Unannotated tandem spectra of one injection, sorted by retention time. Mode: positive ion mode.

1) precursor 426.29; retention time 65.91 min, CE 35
136.9573 386
186.9501 149
198.2071 158
199.1335 132
229.0445 220
278.9934 151
291.0504 437
352.2648 339
354.3275 101
357.4319 92
369.1057 712
377.3338 458
381.1771 153
385.2661 633
391.0581 673
398.4524 378
408.3031 999

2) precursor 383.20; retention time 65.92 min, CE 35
124.8726 47
135.1780 86
150.0163 57
194.9694 58
199.1880 210
203.0704 53
207.0545 148
223.1873 140
237.0292 57
249.2225 106
262.0962 39
279.2222 187
281.3476 46
283.2476 162
289.3190 201
295.2299 157
325.3549 80
337.3133 34
339.0568 37
341.8789 148
349.1716 210
365.1476 999

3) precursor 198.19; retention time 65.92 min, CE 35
69.0669 100
71.0386 57
80.9444 94
82.9673 168
98.8812 197
107.0129 477
111.0536 151
113.0208 65
121.1319 288
124.9674 452
135.0157 183
142.1101 160
153.1590 87
167.9560 145
170.0344 439
179.9738 999
181.1991 138

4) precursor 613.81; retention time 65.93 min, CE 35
341.3680 468
404.4255 263
443.2877 343
458.8255 621
477.1046 773
484.0927 802
491.1100 310
548.9774 229
554.5215 321
566.8110 999
593.7098 549
595.8378 568
596.4874 913

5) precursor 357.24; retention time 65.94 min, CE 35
170.1491 21
308.1720 23
312.0058 45
321.2408 81
339.2385 999

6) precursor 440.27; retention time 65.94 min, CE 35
169.0643 44
183.1735 36
195.2314 64
223.1080 153
259.1243 101
268.2752 173
277.0386 44
287.2701 116
292.3096 115
334.4150 93
338.6753 130
340.0512 32
351.3224 195
366.9585 197
379.7786 52
387.1345 77
397.4758 73
405.2111 260
421.4093 135
422.2713 999
423.1909 610

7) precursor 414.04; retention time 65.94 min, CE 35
227.1906 57
241.1521 91
257.2548 98
271.2273 82
281.3096 108
283.2197 51
294.2099 68
301.2131 171
310.2664 64
311.3278 184
313.1732 105
319.1435 82
323.9768 627
325.2802 258
327.2761 64
328.1753 72
353.4019 122
367.1864 79
377.2527 206
395.3098 999
396.2254 712
397.1429 91

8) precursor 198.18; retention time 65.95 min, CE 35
68.9409 220
71.9627 72
79.0257 131
80.9393 152
82.9648 461
92.8849 286
94.9719 200
97.0310 490
107.0369 350
111.0129 289
113.9605 166
121.0289 456
123.9508 178
127.9922 130
135.0148 72
141.9477 81
151.9721 78
156.0517 98
156.9500 104
163.1333 112
167.9668 155
180.0048 999

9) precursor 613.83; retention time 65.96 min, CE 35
253.0936 278
263.2311 282
319.0532 217
337.3495 189
407.3146 120
410.7798 651
425.1978 862
433.6870 847
436.1546 298
439.5069 204
442.2654 411
454.2590 264
463.5214 252
482.7822 104
518.0167 189
553.4697 584
563.6448 168
570.2434 91
575.6436 577
595.2355 999
596.3004 673
603.8597 307

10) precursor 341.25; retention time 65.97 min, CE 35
134.9640 251
142.9930 93
147.0848 170
150.1760 103
167.0742 63
169.0042 63
172.9306 59
200.1645 170
211.1898 179
213.0401 148
243.0974 175
245.2281 120
247.1534 303
251.2584 343
253.1601 166
281.1750 98
292.1388 71
294.9686 160
299.3124 395
311.2643 62
313.2705 238
322.8107 999

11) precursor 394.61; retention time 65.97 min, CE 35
285.9315 28
292.2127 28
297.2152 40
302.2285 33
311.2677 41
314.1239 33
335.9682 46
338.2824 30
341.1017 21
348.2525 55
349.8022 36
353.2570 32
363.2534 29
376.1727 287
377.3374 999

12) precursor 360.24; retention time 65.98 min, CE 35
110.9459 47
150.9828 48
162.9708 216
203.2038 82
213.1191 73
217.2273 29
228.7733 135
231.0244 49
247.0998 129
254.7911 69
258.8990 148
265.1184 26
275.1140 32
289.2411 151
306.8257 53
310.9469 105
314.2076 69
323.2333 186
324.8874 999
342.3006 376
343.2255 184

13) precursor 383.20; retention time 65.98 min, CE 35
221.2654 237
229.1830 99
239.1569 121
249.2020 89
251.1847 84
253.2774 180
255.1265 78
267.1541 106
281.1110 117
283.1829 304
293.2638 143
295.1199 507
309.0255 101
319.2645 88
323.1284 165
325.3312 184
339.1741 81
341.7746 285
346.1110 117
355.2787 111
364.3430 128
365.3425 999

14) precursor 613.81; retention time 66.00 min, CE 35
402.4815 369
406.1382 250
408.0089 82
427.3715 606
441.2215 651
451.2831 301
462.2209 131
521.3356 122
538.3300 112
567.1920 313
582.4297 486
595.6300 999
596.2805 190

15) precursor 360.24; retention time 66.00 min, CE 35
107.0871 44
109.1081 54
157.0387 52
161.1863 92
176.2220 64
179.1417 240
180.0714 157
191.0268 95
211.0629 66
231.2164 81
233.2385 50
234.1553 157
237.1150 80
252.0993 48
269.9120 140
272.2688 92
289.2147 137
296.1045 201
311.1255 238
324.9586 999
336.7189 235
343.2755 113

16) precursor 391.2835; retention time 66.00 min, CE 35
143.0891 69
148.9959 707
149.9318 266
168.1090 173
169.0588 149
247.0012 81
255.7529 92
279.1034 222
280.1325 261
302.2276 89
305.9620 75
308.8761 67
325.0707 90
342.9092 186
343.7449 102
346.2431 193
351.1039 87
356.0034 187
357.0950 137
374.3849 999
375.1261 204
383.9091 99

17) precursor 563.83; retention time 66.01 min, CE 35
230.0277 73
264.0229 225
294.3248 100
352.8305 222
357.2548 268
358.2859 78
383.3820 298
392.3469 227
400.9100 192
429.8079 87
435.3611 261
444.9573 124
469.2195 143
472.8704 94
481.3768 151
510.3069 124
517.3571 89
527.3493 391
530.7917 121
545.4018 999
546.4162 453
551.9405 167

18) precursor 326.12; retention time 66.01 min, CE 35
212.9824 23
215.1429 23
229.0063 25
233.2617 26
236.2809 30
244.1340 43
263.9686 21
268.1704 199
269.2167 999
270.2539 98
271.9497 97
281.8042 23
289.8583 254
290.8135 25
295.9144 34
307.1830 36
308.1935 228

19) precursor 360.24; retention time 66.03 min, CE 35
138.9024 136
144.9781 140
165.1285 70
166.9758 83
173.0361 165
180.8314 53
183.1434 261
191.0542 90
209.1149 244
215.1567 267
253.3182 83
263.3131 149
271.0972 176
280.2648 70
306.9392 88
314.1144 184
315.3644 179
324.3703 811
325.1198 999
332.1992 190
342.2135 857
343.0869 264

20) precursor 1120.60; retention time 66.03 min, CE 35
520.2348 349
960.6459 308
1118.0480 999

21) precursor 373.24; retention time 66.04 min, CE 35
173.0477 48
178.9461 51
196.9889 37
210.9007 32
242.7397 35
262.9254 32
278.8772 127
282.1597 67
283.2013 379
308.2040 51
327.4006 356
331.1707 54
337.0709 250
343.1038 82
345.3118 119
355.0536 999
355.8734 124
364.0724 84

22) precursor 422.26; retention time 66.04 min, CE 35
189.2007 103
237.7767 450
248.1191 284
251.2429 54
261.0858 222
267.0175 118
275.1172 144
281.2254 348
291.2645 64
296.0716 237
331.8323 343
355.2590 112
369.4385 999
376.2769 59
384.2964 166
386.8649 885
391.1559 284
394.4060 318
404.1171 950
405.2279 192
413.3752 371

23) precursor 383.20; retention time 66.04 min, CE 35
192.9431 109
234.2744 60
251.0834 72
253.1254 81
267.0712 69
269.0801 140
281.2430 123
283.1537 81
293.1527 83
295.2786 185
297.1104 75
305.1223 81
309.2574 120
311.2236 102
311.9101 100
323.2949 119
325.2433 67
339.0560 63
341.8951 112
364.3536 270
365.2645 999
374.1628 117

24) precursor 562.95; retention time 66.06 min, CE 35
319.2955 130
350.2028 223
365.6962 135
382.3743 127
447.7332 173
458.3588 96
462.5535 137
468.6806 155
490.4625 234
491.2895 102
499.1132 295
502.3306 288
505.5276 155
509.1766 150
515.5929 130
517.1136 480
525.5967 111
526.9998 329
528.7955 358
535.6463 201
544.2117 999
545.3107 661

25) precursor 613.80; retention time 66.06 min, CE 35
278.9608 196
293.2156 255
351.0425 402
353.2109 277
395.3743 203
399.3321 195
407.3868 712
425.2509 999
431.6532 133
433.1025 280
450.8632 177
453.2121 247
522.4666 614
538.4940 352
539.4952 285
561.0764 900
568.0366 116
569.1650 211
577.4460 364
581.2863 679
595.4415 357
596.4178 164

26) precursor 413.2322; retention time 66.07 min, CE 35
226.8217 83
228.8101 61
236.9886 61
243.1211 82
268.1453 156
275.2320 96
279.1249 66
285.1875 77
291.2186 101
296.2139 92
297.0923 130
311.1854 113
313.2593 70
325.3636 244
327.1704 254
340.8167 81
353.4216 89
367.1290 146
369.6873 62
371.2359 73
394.2406 102
395.4040 999

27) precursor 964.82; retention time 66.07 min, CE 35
339.2853 749
685.4105 999

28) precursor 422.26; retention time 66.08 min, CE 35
143.1367 85
225.2530 91
233.0784 104
238.0610 152
239.0056 107
257.0442 147
262.9761 131
281.1024 93
284.9656 102
297.0900 159
314.0636 173
316.9791 95
318.1655 90
337.3184 393
358.9438 117
369.4051 254
376.4499 109
377.2136 151
385.8116 153
391.0256 132
404.1667 999
405.2613 401

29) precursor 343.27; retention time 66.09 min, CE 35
271.1816 21
287.2015 28
307.1785 77
325.2808 999

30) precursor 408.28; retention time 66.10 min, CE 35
228.1472 155
238.2844 77
244.3073 84
245.1573 78
272.0710 88
273.9549 119
285.0394 152
306.2153 78
318.2122 461
320.2456 146
334.1959 167
347.2085 100
349.4130 99
362.2809 289
364.1582 637
369.3457 85
377.0183 232
384.4512 103
386.2547 156
390.2233 999
391.2939 735
399.9035 194

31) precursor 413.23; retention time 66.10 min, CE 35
215.2457 108
223.1661 116
228.1307 79
251.9588 70
254.9398 100
279.2179 85
290.3130 121
297.0112 67
301.3619 126
311.1521 95
319.1592 222
322.3537 108
325.3067 599
326.1016 75
339.9749 118
341.3726 89
353.4376 69
367.8539 90
371.3271 80
377.3280 81
395.2711 999
405.1791 79

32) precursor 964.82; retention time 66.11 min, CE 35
362.8273 262
399.9982 655
655.4174 364
660.5524 674
784.1152 203
787.5135 999
853.1789 118
920.6768 704

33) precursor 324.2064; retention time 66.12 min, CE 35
212.1108 42
268.1675 999

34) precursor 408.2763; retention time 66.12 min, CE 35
158.0120 90
167.0952 52
210.1578 99
213.1561 102
228.0629 148
245.1998 95
246.2108 57
307.3768 54
315.2754 121
318.3823 182
320.2801 73
337.0750 199
345.2351 78
358.9644 43
360.3577 67
362.1734 125
364.3447 310
374.4318 84
378.1109 123
387.2746 90
390.2687 999
391.3035 394

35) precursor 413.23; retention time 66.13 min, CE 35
212.9037 77
223.9613 50
227.2491 46
240.0996 67
243.1010 88
255.3126 218
262.3164 44
279.2635 47
283.0468 275
297.2899 108
299.2126 179
311.2137 137
312.2823 67
313.1610 215
319.3965 182
323.1869 152
339.4126 78
351.2777 82
352.1302 86
367.4027 156
369.2691 105
395.2874 999

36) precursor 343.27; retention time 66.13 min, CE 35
158.9315 47
190.9910 41
271.0443 24
290.9448 22
306.9818 88
307.9247 29
325.3405 999

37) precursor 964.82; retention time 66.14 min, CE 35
458.7542 823
509.0214 999
835.9896 516
923.8755 556

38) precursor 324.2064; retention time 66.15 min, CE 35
212.1791 26
268.2479 999
306.2041 21

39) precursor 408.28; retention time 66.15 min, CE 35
225.8244 101
227.0159 115
260.9392 115
269.2777 92
282.2126 89
287.3102 163
298.2676 247
302.0047 180
313.2327 108
315.2570 97
318.1505 128
321.0583 66
328.3337 176
337.3908 100
346.3260 167
359.3500 150
360.1255 184
364.3228 62
366.2759 77
390.4221 999
391.2431 171
399.8412 116

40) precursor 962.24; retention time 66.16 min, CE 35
391.7603 361
652.2394 412
744.1335 578
944.5117 999

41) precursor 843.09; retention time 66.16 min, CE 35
281.7137 241
540.3199 665
591.4282 349
624.1016 446
680.3967 506
704.0182 158
770.5012 194
798.7211 145
824.3248 170
830.0217 999

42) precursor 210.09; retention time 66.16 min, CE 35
110.8986 204
126.0699 252
151.9133 66
162.0469 240
164.1231 91
168.9949 344
182.1354 880
192.2073 999
195.0299 184
196.0934 342

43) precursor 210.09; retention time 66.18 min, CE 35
121.8598 171
138.9019 214
174.0181 182
182.1473 999
183.0747 351
191.9294 609

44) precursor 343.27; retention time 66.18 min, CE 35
200.1154 20
216.0651 21
270.9459 25
307.0359 47
325.2845 999

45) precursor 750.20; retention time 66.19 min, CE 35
461.2328 98
539.4687 216
570.0836 460
614.8528 72
634.6260 66
636.3281 174
686.2624 181
704.2421 81
714.3282 176
731.1208 999
731.8315 203
733.6709 78

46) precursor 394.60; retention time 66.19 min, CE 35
173.2040 21
181.0126 24
183.0236 77
213.0918 87
236.1963 29
253.0974 59
304.9847 52
307.0158 134
321.3927 32
348.3620 32
358.9042 97
376.3468 217
377.3180 999
385.0354 71

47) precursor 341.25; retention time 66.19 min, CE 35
121.1228 37
135.1811 23
143.1812 29
151.1507 35
167.9410 26
181.0388 25
209.0157 34
210.7757 55
215.1423 27
227.1617 27
239.0522 65
249.1706 21
253.2405 86
294.1578 29
294.9056 25
300.0564 35
305.2274 52
312.9118 29
323.3272 999

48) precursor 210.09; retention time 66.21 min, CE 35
149.9308 220
182.0424 571
192.0156 238
196.1082 446
201.0788 999

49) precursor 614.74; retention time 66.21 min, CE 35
339.2500 278
350.8641 180
420.2419 128
422.4849 127
434.0611 262
446.1683 71
452.4522 291
457.4197 149
466.7106 147
481.3157 999
524.5842 223
537.1570 214
569.3848 127
571.7142 290
593.0018 502
595.4115 204
596.6495 322
605.7495 996

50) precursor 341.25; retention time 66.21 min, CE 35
160.8270 31
171.1783 39
182.8338 37
209.1830 49
213.1479 51
227.1656 28
245.2672 38
252.1186 41
253.1795 48
279.3049 30
284.9786 32
296.1824 27
305.1707 40
313.2765 35
323.3345 999
324.1139 39

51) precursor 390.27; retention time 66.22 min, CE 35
225.0921 133
280.0399 349
313.3503 219
323.3104 229
331.1253 114
336.8377 228
341.3151 818
342.9669 999
354.8029 907
358.1601 290

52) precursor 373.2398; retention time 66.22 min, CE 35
130.9650 38
167.1250 21
210.9907 72
241.0019 50
243.0455 34
250.9980 31
259.2310 33
281.2724 81
283.0626 220
295.1726 149
299.0743 23
309.2829 93
337.1543 77
355.1811 999
366.4063 31

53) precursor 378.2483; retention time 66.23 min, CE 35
106.9650 337
137.0715 173
144.9469 256
147.1655 117
149.1753 121
151.0134 131
165.0831 122
189.0222 148
207.1238 168
244.1687 121
252.7737 217
264.1482 160
268.1641 138
282.2021 173
288.3453 859
315.1392 165
324.7024 243
341.1458 148
342.1825 117
342.9036 692
354.6981 387
361.2057 999

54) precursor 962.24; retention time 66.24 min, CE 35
442.9608 185
500.2200 76
800.5246 68
825.1137 304
945.1125 270
952.5181 999

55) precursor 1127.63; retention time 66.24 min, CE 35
909.5137 999

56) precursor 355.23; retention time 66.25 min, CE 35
147.1521 22
178.9699 21
213.2057 22
225.0385 41
270.9772 29
307.2869 22
309.3177 82
311.1730 38
313.7961 226
318.7275 36
327.1639 26
337.1972 999
338.1031 23

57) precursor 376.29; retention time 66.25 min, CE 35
137.1476 48
169.1174 104
181.0671 107
247.0966 64
250.8460 77
253.9630 43
256.1247 48
272.1618 43
285.2407 159
290.9782 63
309.1891 89
316.1805 92
317.2177 74
323.1166 107
327.2328 119
331.1420 68
332.3715 89
340.3542 238
341.3112 155
358.2045 999
358.9890 309
367.0288 133

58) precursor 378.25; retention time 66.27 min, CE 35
132.9391 80
135.1308 78
147.1240 81
157.1691 62
162.9763 110
165.1848 112
189.1015 147
201.2139 193
206.9776 80
209.0562 78
229.2627 77
283.0624 53
288.2919 91
289.1224 94
289.7261 90
307.3494 57
329.3516 74
342.8887 266
347.2126 66
351.2700 86
360.0904 999
361.0669 603

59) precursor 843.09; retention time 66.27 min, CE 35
451.1202 678
646.2836 999
745.6310 628

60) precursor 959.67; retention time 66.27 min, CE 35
601.4891 471
760.9171 250
923.0769 999

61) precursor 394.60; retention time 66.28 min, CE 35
179.1816 30
213.0686 173
223.0637 150
237.2570 75
279.2661 27
305.1248 208
306.2202 102
324.9080 79
331.7444 100
336.3442 275
337.2785 84
338.2869 108
341.3882 276
349.1329 82
366.4110 57
367.1516 146
377.4474 999
385.2417 61

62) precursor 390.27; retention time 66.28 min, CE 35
134.9828 40
184.7921 33
194.0915 32
205.2074 65
228.1803 41
262.8296 41
270.1441 48
270.9842 90
277.1697 31
281.7135 66
299.1050 64
299.8445 85
305.2117 27
330.0034 55
337.1493 92
338.8420 33
341.3020 999
355.2652 664
357.8119 53
358.8813 93
371.9748 146
372.9529 458

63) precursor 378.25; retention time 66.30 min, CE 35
150.9905 203
152.9534 157
171.1537 100
183.0412 221
207.1094 83
216.9146 248
221.1331 72
223.2354 85
239.8550 73
275.9529 121
287.8045 170
288.9869 261
299.0811 304
300.2259 147
312.2884 88
321.3980 89
337.1062 148
342.3266 435
343.1257 631
360.1860 999
361.1158 517
369.3095 219

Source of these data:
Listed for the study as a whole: food metagenome, blank sample
Acquired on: LTQ-FT (Thermo Fisher Scientific)
This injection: organism: food metagenome; food: Honey
Project: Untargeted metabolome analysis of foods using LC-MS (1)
